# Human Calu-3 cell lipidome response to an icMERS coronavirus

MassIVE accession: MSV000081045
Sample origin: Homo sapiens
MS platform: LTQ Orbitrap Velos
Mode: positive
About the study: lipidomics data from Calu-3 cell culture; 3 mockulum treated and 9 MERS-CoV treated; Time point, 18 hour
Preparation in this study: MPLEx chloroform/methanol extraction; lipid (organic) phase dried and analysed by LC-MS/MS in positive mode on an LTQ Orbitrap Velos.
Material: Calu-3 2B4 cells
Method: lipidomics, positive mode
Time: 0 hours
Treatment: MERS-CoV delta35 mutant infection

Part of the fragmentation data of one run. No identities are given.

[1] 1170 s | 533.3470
392.3167 (100)
515.5255 (81)
524.9431 (40)
487.0251 (31)
391.4664 (20)
516.3584 (18)
473.5530 (15)
477.3186 (14)
497.3719 (13)
475.3000 (10)
413.4125 (8)
474.3594 (8)
448.4067 (7)
451.3080 (7)

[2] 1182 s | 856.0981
340.0033 (100)
769.4689 (96)
465.2340 (41)
463.2178 (27)
485.2006 (22)
505.2225 (9)
125.0588 (7)
133.0857 (6)
742.9386 (5)
824.6862 (5)
382.8682 (4)
164.9281 (4)
184.0164 (4)
411.9458 (4)

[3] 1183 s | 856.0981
769.4982 (100)
482.0211 (87)
838.9148 (35)
339.9515 (25)
500.0932 (15)
572.3087 (11)
771.2664 (11)
436.0524 (9)
837.6732 (7)
813.4008 (6)
657.7349 (5)
796.4874 (4)
480.6896 (4)
654.5774 (4)

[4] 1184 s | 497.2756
437.2023 (100)
184.0727 (33)
167.9790 (25)
497.2772 (23)
104.1065 (17)
442.2178 (16)
185.0765 (11)
186.0775 (11)
441.2168 (7)
365.0169 (6)
455.2151 (5)
105.1101 (4)
185.9902 (4)
366.0180 (3)

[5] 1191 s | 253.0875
235.1496 (100)
210.9778 (50)
194.9764 (45)
193.0325 (26)
169.1193 (20)
59.0323 (18)
195.9492 (14)
151.1629 (12)
217.1893 (12)
179.1190 (11)
236.1371 (10)
123.0081 (10)
108.9619 (8)
207.1464 (8)

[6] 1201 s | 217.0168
199.0936 (100)
173.0457 (85)
157.1359 (83)
155.0295 (69)
176.0448 (50)
175.1459 (26)
189.1769 (17)
161.1219 (15)
200.0105 (12)
158.0318 (11)
129.0909 (10)
110.9684 (9)
143.0761 (8)
197.9218 (7)

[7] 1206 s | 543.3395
534.9868 (100)
525.4503 (79)
485.2851 (47)
526.4711 (25)
483.2637 (19)
458.1192 (16)
469.2937 (15)
393.7265 (13)
430.5112 (13)
508.3982 (11)
467.2473 (11)
215.0976 (11)
284.3514 (11)
385.3509 (10)

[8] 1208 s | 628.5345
583.5152 (100)
460.4103 (26)
628.5359 (24)

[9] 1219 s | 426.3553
426.3494 (100)
367.2807 (49)
408.3031 (26)
409.2860 (15)
381.3617 (14)
265.1902 (13)
269.0997 (12)
311.1102 (12)
283.2361 (12)
297.1947 (11)
323.3003 (11)
368.4114 (8)
241.2156 (8)
255.1064 (7)

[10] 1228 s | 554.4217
537.4193 (100)
255.2345 (20)
536.3258 (19)
495.1554 (5)
496.4773 (5)
511.1978 (4)
473.6779 (4)
508.4807 (3)

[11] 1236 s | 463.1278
445.4053 (100)
446.1562 (59)
444.4919 (38)
255.2315 (31)
403.4643 (24)
193.1109 (21)
333.2110 (20)
378.0072 (17)
305.2909 (13)
420.3405 (13)
427.3662 (11)
350.3896 (9)
361.2384 (9)
407.2965 (8)

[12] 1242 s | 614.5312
502.4756 (100)
475.4585 (25)
503.4724 (19)
460.4805 (11)
501.5361 (9)
476.4754 (6)
597.6476 (5)
140.0490 (4)

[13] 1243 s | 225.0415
207.0934 (100)
209.0583 (68)
183.1195 (18)
165.1031 (17)
179.2225 (17)
208.0722 (15)
151.0960 (12)
109.1204 (11)
182.2052 (10)
168.1822 (10)
189.2128 (9)
123.0829 (9)
141.0273 (7)
167.0937 (7)

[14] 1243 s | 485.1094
485.1106 (100)
133.1007 (27)
91.0534 (1)
104.1065 (1)

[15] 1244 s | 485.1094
133.0012 (100)
467.3884 (94)
468.4645 (37)
466.4099 (32)
351.2430 (30)
425.3725 (22)
427.1856 (20)
359.2367 (18)
147.0526 (18)
441.4454 (16)
449.2818 (16)
333.1768 (15)
169.0765 (11)
335.2178 (10)

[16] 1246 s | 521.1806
503.4714 (100)
504.4378 (53)
461.2918 (39)
502.7658 (20)
463.3083 (19)
435.9968 (19)
489.3546 (17)
401.3416 (13)
485.4500 (13)
479.3900 (11)
459.4707 (10)
475.4837 (9)
437.0306 (8)
477.2263 (8)

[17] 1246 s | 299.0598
109.1006 (100)
95.0845 (77)
281.2659 (67)
128.9533 (57)
97.1003 (51)
251.2332 (50)
280.2585 (46)
237.2643 (45)
206.0427 (40)
126.0286 (37)
222.0608 (36)

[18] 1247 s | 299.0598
281.1571 (100)
282.2269 (52)
283.0503 (31)
239.1483 (30)
253.2539 (27)
263.2142 (27)
257.2199 (23)
211.1452 (19)
267.2757 (19)
271.2456 (19)
199.1091 (19)
264.2389 (17)
280.2825 (12)
241.1745 (11)

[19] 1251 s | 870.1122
769.4694 (100)
340.0032 (99)
207.9971 (44)
662.6135 (11)
485.2025 (10)
465.2309 (10)
120.9663 (7)
398.8458 (5)
418.3624 (5)
417.3603 (4)
597.8634 (4)
348.6916 (4)
522.1996 (4)
159.0176 (4)

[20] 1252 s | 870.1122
769.5831 (100)
496.1565 (80)
340.0497 (26)
685.7324 (19)
514.0252 (18)
782.7367 (13)
852.6129 (12)
771.6386 (11)
853.2941 (10)
586.3550 (9)
767.5002 (7)
684.7513 (7)
784.8424 (7)
851.7616 (6)

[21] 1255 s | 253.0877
235.1345 (100)
211.0225 (53)
195.0298 (41)
193.0227 (40)
151.0793 (17)
196.0561 (17)
59.0631 (16)
217.1996 (16)
207.2092 (15)
236.2000 (14)
137.0652 (13)
123.0044 (11)
95.0921 (11)
138.1158 (9)

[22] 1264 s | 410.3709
350.3299 (100)
369.0988 (75)
392.3348 (34)
393.3301 (20)
352.4055 (9)
217.0177 (7)
324.7943 (4)
307.2643 (3)
369.7246 (3)

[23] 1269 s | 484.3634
104.0094 (100)
104.9905 (49)
467.3619 (32)
466.3235 (28)
424.3835 (8)
106.1429 (7)
465.2502 (5)
426.4594 (5)
399.1086 (5)
425.2539 (5)
440.2191 (3)
448.4767 (3)

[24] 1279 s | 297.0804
281.0694 (100)
279.2541 (90)
280.2103 (33)
261.2693 (22)
219.1613 (15)
251.2500 (7)
123.0983 (6)
241.1742 (5)
193.1475 (5)
237.1572 (5)
109.0522 (5)
278.3069 (5)
95.0613 (4)
205.1996 (4)

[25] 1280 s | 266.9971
249.2298 (100)
248.2580 (31)
169.0945 (28)
123.0350 (23)
231.2571 (22)
111.0639 (19)
207.1610 (19)
211.1204 (19)
109.0823 (18)
95.1025 (14)
179.1241 (11)
165.1989 (10)
125.1323 (10)
151.1627 (9)

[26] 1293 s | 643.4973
643.4987 (100)
531.3743 (41)
445.3143 (20)
557.4384 (11)
489.3763 (9)
377.2518 (4)
475.3125 (3)
501.3776 (2)

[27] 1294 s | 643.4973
531.4257 (100)
557.4887 (21)
445.3529 (16)
378.2520 (6)
489.4842 (5)
475.3506 (4)
501.4922 (4)

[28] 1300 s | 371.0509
355.1373 (100)
329.0601 (30)
353.2546 (16)
194.9959 (10)
294.9902 (7)
259.1425 (6)
311.1952 (4)
354.3671 (3)

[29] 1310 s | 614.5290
475.4509 (100)
502.4890 (44)
503.4568 (10)
597.5247 (5)
501.4799 (5)
460.4479 (4)
476.4664 (4)

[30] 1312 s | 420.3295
403.3105 (100)
171.1137 (59)
266.3162 (29)
